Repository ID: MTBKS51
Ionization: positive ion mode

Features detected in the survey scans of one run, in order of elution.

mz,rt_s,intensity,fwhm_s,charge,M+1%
373.131,241,5.7e1,3,-,-
409.184,241,5.0e1,4,-,-
191.039,241,5.0e1,3,-,-
432.275,242,7.0e1,3,-,-
130.012,242,5.6e1,14,-,-
186.962,244,7.5e1,20,-,-
113.968,245,1.5e2,411,-,-
154.993,247,4.5e1,8,-,-
141.964,248,1.0e2,65,-,-
1343.345,249,1.7e2,3,1,71
172.103,249,1.2e2,4,-,-
354.122,249,4.8e1,3,-,-
218.109,250,6.8e1,3,-,-
154.996,250,4.0e1,5,-,-
421.013,250,8.5e1,3,-,-
379.994,250,6.0e1,3,-,-
180.047,250,5.5e1,3,-,-
192.047,250,5.2e1,4,-,-
378.032,250,4.1e1,3,-,-
209.048,250,3.8e1,3,-,-
422.023,250,3.7e1,4,-,-
351.030,251,8.3e1,2,-,-
194.056,251,6.0e1,4,-,-
161.029,251,4.1e1,2,-,-
434.114,254,3.9e1,4,-,-
162.061,255,8.3e1,3,-,-
648.077,255,3.7e1,4,1,62
127.042,255,5.1e1,4,1,13
377.047,256,6.8e1,3,-,-
231.054,256,6.6e1,3,-,-
417.073,256,8.1e1,3,-,-
449.111,257,1.4e2,3,-,-
111.986,258,3.8e1,22,-,-
154.992,259,4.1e1,11,-,-
237.200,260,9.3e1,4,-,-
741.219,261,7.3e1,3,-,-
575.170,261,1.1e2,2,-,-
102.015,262,4.3e1,7,-,-
207.144,262,8.8e1,3,-,-
481.141,262,5.8e1,3,-,-
351.182,262,5.4e1,3,-,-
109.067,262,4.6e1,3,-,-
443.301,264,1.8e2,3,1,23
512.204,265,9.1e1,5,-,-
479.081,265,3.9e1,4,-,-
422.030,266,6.1e1,2,-,-
534.995,266,4.7e1,5,-,-
421.021,266,1.4e2,3,-,-
452.040,266,9.9e1,4,1,39
205.050,266,8.5e1,3,-,-
177.056,266,6.2e1,3,-,-
517.031,266,4.1e1,2,-,-
815.322,268,5.7e1,4,-,-
514.216,268,3.8e1,4,-,-
291.106,270,3.7e1,3,-,-
186.960,271,7.3e1,5,-,-
225.153,273,1.8e2,3,1,20
440.112,273,1.7e2,3,-,-
441.125,273,1.1e2,3,-,-
165.132,273,1.0e2,2,-,-
411.158,273,4.1e1,5,-,-
154.996,275,4.4e1,15,-,-
528.062,275,8.7e1,3,-,-
632.082,276,1.0e2,3,1,30
674.109,276,8.1e1,4,-,-
961.381,277,4.4e1,4,-,-
172.137,278,4.4e1,4,-,-
503.193,279,1.1e2,3,-,-
186.963,279,7.9e1,9,-,-
172.140,279,4.3e1,8,-,-
504.204,279,3.6e1,5,-,-
576.136,280,4.0e1,3,-,-
219.109,281,9.9e1,3,-,-
540.248,281,5.2e1,3,-,-
783.305,282,8.9e1,3,1,49
512.205,282,5.2e1,4,-,-
374.149,283,7.9e1,3,-,-
410.031,283,3.7e1,3,-,-
182.982,286,4.3e1,4,-,-
558.281,287,7.2e1,3,-,-
102.016,287,4.6e1,13,-,-
343.122,287,3.9e1,3,-,-
441.139,287,1.6e2,3,-,-
436.183,287,1.2e2,3,-,-
355.122,287,6.2e1,4,-,-
450.200,287,5.7e1,3,-,-
186.964,288,8.0e1,10,-,-
457.117,288,5.5e1,4,-,-
154.994,290,4.6e1,10,-,-
350.011,292,1.3e2,6,-,-
700.154,292,1.0e2,3,-,-
351.017,292,7.4e1,3,-,-
601.063,292,6.1e1,3,-,-
372.128,292,5.4e1,4,-,-
392.047,292,1.7e2,4,-,-
1385.273,292,1.6e2,3,1,66
379.047,292,1.1e2,4,-,-
1414.230,292,1.1e2,4,-,-
987.196,292,1.1e2,3,1,52
1059.140,292,1.0e2,4,-,-
513.088,292,8.5e1,5,-,-
229.982,292,7.9e1,9,-,-
207.296,292,7.8e1,3,-,-
327.074,292,7.7e1,4,-,-
665.139,292,7.5e1,3,-,-
739.086,292,7.4e1,4,-,-
700.639,292,7.0e1,2,-,-
426.166,292,6.4e1,3,-,-
738.084,292,6.0e1,4,-,-
803.135,292,5.0e1,4,-,-
1061.148,292,4.7e1,5,-,-
369.103,292,4.7e1,5,-,-
437.031,292,4.6e1,6,-,-
696.165,292,4.6e1,2,-,-
589.112,292,4.3e1,4,-,-
499.073,292,4.2e1,3,-,-
681.160,293,1.6e2,3,1,40
517.135,293,1.5e2,3,1,34
363.074,293,1.3e2,4,-,-
633.111,293,1.3e2,3,1,34
350.015,293,1.3e2,6,-,-
719.111,293,1.1e2,5,-,-
355.074,293,7.2e1,4,-,-
331.123,293,6.7e1,3,-,-
435.023,293,6.4e1,5,-,-
695.145,293,6.0e1,3,-,-
503.124,293,6.0e1,4,-,-
663.121,293,5.0e1,3,-,-
438.043,293,4.5e1,3,-,-
664.124,293,4.5e1,2,-,-
1074.671,293,4.1e1,3,-,-
436.034,293,1.9e2,5,-,-
412.014,293,6.8e1,4,-,-
226.088,293,5.7e1,3,-,-
365.052,294,1.2e2,5,-,-
457.113,294,1.3e2,4,1,28
179.075,294,1.2e2,4,1,14
147.048,294,9.3e1,4,-,-
812.147,294,8.1e1,3,-,-
469.176,294,4.7e1,4,-,-
155.074,294,3.9e1,4,-,-
472.067,295,1.1e2,3,-,-
464.216,295,1.1e2,3,-,-
473.074,295,8.9e1,2,-,-
251.192,295,4.7e1,6,-,-
561.161,296,9.0e1,5,-,-
102.017,296,4.3e1,3,-,-
469.055,296,3.6e1,3,-,-
132.053,296,4.9e1,3,-,-
254.093,297,8.6e1,3,-,-
698.188,297,1.4e2,2,-,-
225.084,297,1.3e2,4,1,12
365.049,297,1.3e2,9,-,-
363.075,297,1.1e2,4,-,-
339.080,297,1.0e2,4,-,-
1045.195,297,8.2e1,3,-,-
1075.159,297,8.1e1,3,-,-
679.157,297,5.4e1,4,-,-
379.047,298,1.0e2,5,-,-
372.131,298,7.1e1,2,-,-
706.121,298,6.7e1,4,1,30
394.001,298,6.3e1,3,-,-
355.071,298,4.8e1,4,-,-
178.041,300,7.2e1,3,-,-
114.042,301,4.3e1,5,-,-
154.993,301,5.1e1,10,-,-
112.020,301,3.6e1,13,-,-
128.954,302,6.6e1,9,-,-
191.039,303,5.2e1,4,-,-
182.196,304,1.2e2,4,-,-
130.012,305,6.8e1,19,-,-
559.205,306,5.0e1,4,-,-
573.276,306,4.9e1,5,-,-
335.069,306,5.7e1,3,-,-
541.196,306,4.3e1,4,-,-
154.991,310,5.3e1,6,-,-
238.102,311,5.2e1,4,-,-
518.029,311,4.4e1,3,-,-
222.103,312,1.1e2,2,-,-
102.016,312,4.9e1,5,-,-
437.068,312,5.9e1,3,-,-
111.986,313,3.6e1,14,-,-
149.050,315,4.8e1,3,-,-
154.996,316,5.0e1,16,-,-
799.294,319,4.6e1,3,-,-
823.330,320,3.7e1,4,-,-
839.327,321,5.6e1,4,-,-
191.150,321,3.7e1,4,-,-
440.078,323,4.6e1,4,-,-
502.173,324,1.0e2,4,1,43
541.194,324,5.3e1,4,-,-
624.219,324,5.3e1,4,-,-
465.101,325,1.8e2,2,1,32
592.180,325,1.2e2,4,1,53
207.071,325,8.4e1,5,-,-
102.019,325,5.7e1,25,-,-
1203.388,325,5.4e1,3,-,-
610.211,325,4.7e1,4,-,-
111.985,330,4.5e1,17,-,-
154.995,331,5.6e1,9,-,-
